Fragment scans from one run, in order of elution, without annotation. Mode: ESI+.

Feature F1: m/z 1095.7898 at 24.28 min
S [over 25%]	1095.7899
W [up to 5%]	815.5480 813.5368

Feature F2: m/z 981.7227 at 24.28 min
S [over 25%]	981.7221
M [5 to 25%]	979.6824

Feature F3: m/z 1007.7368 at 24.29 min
S [over 25%]	1007.7374
W [up to 5%]	727.4941 725.4838

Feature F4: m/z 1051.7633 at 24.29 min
S [over 25%]	1051.7653
W [up to 5%]	843.5493 841.5322 772.5255 771.5218 770.5092 769.5071

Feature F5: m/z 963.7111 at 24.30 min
S [over 25%]	963.7121

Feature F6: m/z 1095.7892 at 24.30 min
S [over 25%]	1095.7903
W [up to 5%]	816.5509 815.5509 814.5355 813.5353

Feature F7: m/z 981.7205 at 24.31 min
S [over 25%]	981.7212
M [5 to 25%]	979.6856

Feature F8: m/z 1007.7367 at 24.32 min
S [over 25%]	1007.7355
W [up to 5%]	727.4932 725.4841

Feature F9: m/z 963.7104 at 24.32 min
S [over 25%]	963.7102
W [up to 5%]	683.4708

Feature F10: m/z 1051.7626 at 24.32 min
S [over 25%]	1051.7622
W [up to 5%]	843.5450 841.5298 772.5237 771.5240 770.5085 769.5070

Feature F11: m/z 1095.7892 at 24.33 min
S [over 25%]	1095.7882
W [up to 5%]	997.6757 887.5671 816.5511 815.5470 814.5346 813.5341

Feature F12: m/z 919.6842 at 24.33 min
S [over 25%]	919.6843

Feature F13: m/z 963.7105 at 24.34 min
S [over 25%]	963.7112
W [up to 5%]	681.4525

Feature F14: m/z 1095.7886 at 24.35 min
S [over 25%]	1095.7891
W [up to 5%]	887.5717 816.5490 815.5475 814.5410 813.5341

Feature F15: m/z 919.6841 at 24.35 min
S [over 25%]	919.6854

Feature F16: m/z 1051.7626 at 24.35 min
S [over 25%]	1051.7621
W [up to 5%]	771.5226 769.5056

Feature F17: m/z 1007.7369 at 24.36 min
S [over 25%]	1007.7368
W [up to 5%]	727.4942 725.4799

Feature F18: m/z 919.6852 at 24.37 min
S [over 25%]	919.6842
W [up to 5%]	226.9508

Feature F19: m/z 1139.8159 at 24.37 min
S [over 25%]	1139.8154
W [up to 5%]	860.5737 859.5732 858.5657 857.5583

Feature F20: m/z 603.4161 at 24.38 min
S [over 25%]	603.4155
W [up to 5%]	265.9637 226.9515 129.9876

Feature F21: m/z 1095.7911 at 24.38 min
S [over 25%]	1095.7882
W [up to 5%]	816.5568 815.5500 814.5411 813.5314

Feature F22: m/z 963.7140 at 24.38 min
S [over 25%]	963.7101

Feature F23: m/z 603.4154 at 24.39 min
S [over 25%]	603.4147
W [up to 5%]	265.9626 226.9521 90.9767

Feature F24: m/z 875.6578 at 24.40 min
S [over 25%]	875.6585
W [up to 5%]	809.6615 401.9381 362.9265 265.9625 226.9523 90.9766

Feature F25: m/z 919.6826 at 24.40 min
S [over 25%]	919.6842

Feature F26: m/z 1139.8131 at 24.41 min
S [over 25%]	1139.8142
W [up to 5%]	859.5731 858.5568 857.5585

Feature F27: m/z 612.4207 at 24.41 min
S [over 25%]	612.4199
M [5 to 25%]	581.3994

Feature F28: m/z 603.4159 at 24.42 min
S [over 25%]	603.4152
W [up to 5%]	265.9629 226.9525 129.9880

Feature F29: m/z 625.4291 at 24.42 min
S [over 25%]	625.4277
W [up to 5%]	309.2803

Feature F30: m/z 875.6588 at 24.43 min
S [over 25%]	875.6582
W [up to 5%]	809.6686 362.9285 226.9524 90.9767

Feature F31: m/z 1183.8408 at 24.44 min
S [over 25%]	1183.8401
W [up to 5%]	903.5990 901.5872

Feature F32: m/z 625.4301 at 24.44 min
S [over 25%]	625.4291
W [up to 5%]	309.2789 307.2651

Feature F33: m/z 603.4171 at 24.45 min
S [over 25%]	603.4162
W [up to 5%]	265.9628 226.9517 90.9770

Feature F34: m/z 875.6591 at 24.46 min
S [over 25%]	875.6599
W [up to 5%]	809.6669 226.9513 90.9768

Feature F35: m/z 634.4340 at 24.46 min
S [over 25%]	634.4350 226.9519
M [5 to 25%]	603.9158 603.4164 362.9264 90.9769
W [up to 5%]	430.9143 294.9385 281.2481 158.9641

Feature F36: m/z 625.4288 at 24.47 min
S [over 25%]	625.4298
W [up to 5%]	309.2791 307.2628

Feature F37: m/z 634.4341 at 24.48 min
S [over 25%]	634.4353 226.9518
M [5 to 25%]	603.4163 362.9277 90.9768
W [up to 5%]	603.9180 294.9395 158.9635

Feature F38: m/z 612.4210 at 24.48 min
S [over 25%]	612.4214

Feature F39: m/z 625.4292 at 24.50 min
S [over 25%]	625.4292
W [up to 5%]	309.2803 307.2639

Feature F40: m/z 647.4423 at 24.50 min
S [over 25%]	647.4427
W [up to 5%]	612.9242 612.4216 309.2798 307.2662

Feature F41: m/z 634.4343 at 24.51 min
S [over 25%]	634.4346 226.9520
M [5 to 25%]	90.9767
W [up to 5%]	603.9143 603.4177 430.9136 362.9269

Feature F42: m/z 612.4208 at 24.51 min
S [over 25%]	612.4211
W [up to 5%]	611.5208

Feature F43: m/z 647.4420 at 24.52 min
S [over 25%]	647.4417
W [up to 5%]	309.2785 307.2636

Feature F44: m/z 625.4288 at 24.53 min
S [over 25%]	625.4295
W [up to 5%]	309.2784 307.2645

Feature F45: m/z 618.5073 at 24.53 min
S [over 25%]	618.5065

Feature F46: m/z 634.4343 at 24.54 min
S [over 25%]	634.4352
M [5 to 25%]	226.9520 90.9767
W [up to 5%]	603.4156 430.9124 362.9266 294.9389

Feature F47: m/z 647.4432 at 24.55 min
S [over 25%]	647.4426
W [up to 5%]	310.2826 309.2793 307.2644

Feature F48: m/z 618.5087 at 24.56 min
S [over 25%]	618.5067

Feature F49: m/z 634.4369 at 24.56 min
S [over 25%]	634.4350
M [5 to 25%]	226.9517 90.9767
W [up to 5%]	362.9273

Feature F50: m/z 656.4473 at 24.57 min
S [over 25%]	656.4484
M [5 to 25%]	625.9318 625.4296 589.4794
W [up to 5%]	281.2476

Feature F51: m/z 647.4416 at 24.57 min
S [over 25%]	647.4417
W [up to 5%]	310.2833 309.2793 308.2677 307.2634

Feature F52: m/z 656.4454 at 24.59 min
S [over 25%]	656.4456
M [5 to 25%]	625.9304 625.4272
W [up to 5%]	589.4799 309.2775 281.2488

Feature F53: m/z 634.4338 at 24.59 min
S [over 25%]	634.4339
M [5 to 25%]	226.9513 90.9768
W [up to 5%]	430.9136 362.9274 307.2646 283.2634

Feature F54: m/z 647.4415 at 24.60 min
S [over 25%]	647.4420
W [up to 5%]	310.2824 309.2791 308.2660 307.2637

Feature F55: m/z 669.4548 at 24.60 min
S [over 25%]	669.4549
W [up to 5%]	634.9354 634.4353 310.2825 309.2806 307.2614

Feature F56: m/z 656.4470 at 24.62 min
S [over 25%]	656.4471
W [up to 5%]	625.9299 625.4289 589.4802 281.2485

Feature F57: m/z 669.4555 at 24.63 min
S [over 25%]	669.4554
W [up to 5%]	667.5475 634.9352 634.4357 310.2828 309.2792 308.2665 307.2639 95.0867

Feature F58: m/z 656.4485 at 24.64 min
S [over 25%]	656.4478
W [up to 5%]	625.4302 589.4807 309.2777

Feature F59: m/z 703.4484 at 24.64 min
S [over 25%]	670.4587 669.9568 669.4549 226.9523 90.9768
M [5 to 25%]	701.4817 670.9591 430.9129 362.9268 294.9386 158.9646

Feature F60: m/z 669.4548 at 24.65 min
S [over 25%]	669.4550
W [up to 5%]	667.5483 310.2824 309.2793 308.2663 307.2643 95.0861

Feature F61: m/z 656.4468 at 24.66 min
S [over 25%]	656.4465
W [up to 5%]	625.9291 309.2780 283.2652

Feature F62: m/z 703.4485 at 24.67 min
S [over 25%]	670.4587 669.9572 669.4553
M [5 to 25%]	670.9598 362.9272 226.9511 90.9766
W [up to 5%]	701.5748 701.4826 430.9128 158.9645

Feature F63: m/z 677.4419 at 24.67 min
S [over 25%]	677.4408 647.4403
M [5 to 25%]	281.2470

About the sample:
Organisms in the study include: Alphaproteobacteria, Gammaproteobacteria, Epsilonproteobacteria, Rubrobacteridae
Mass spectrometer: maXis
Sample: material: bacterial cells; extract: acetone extract of biomass; method: C18 reversed phase, positive ESI, maXis QToF
Study: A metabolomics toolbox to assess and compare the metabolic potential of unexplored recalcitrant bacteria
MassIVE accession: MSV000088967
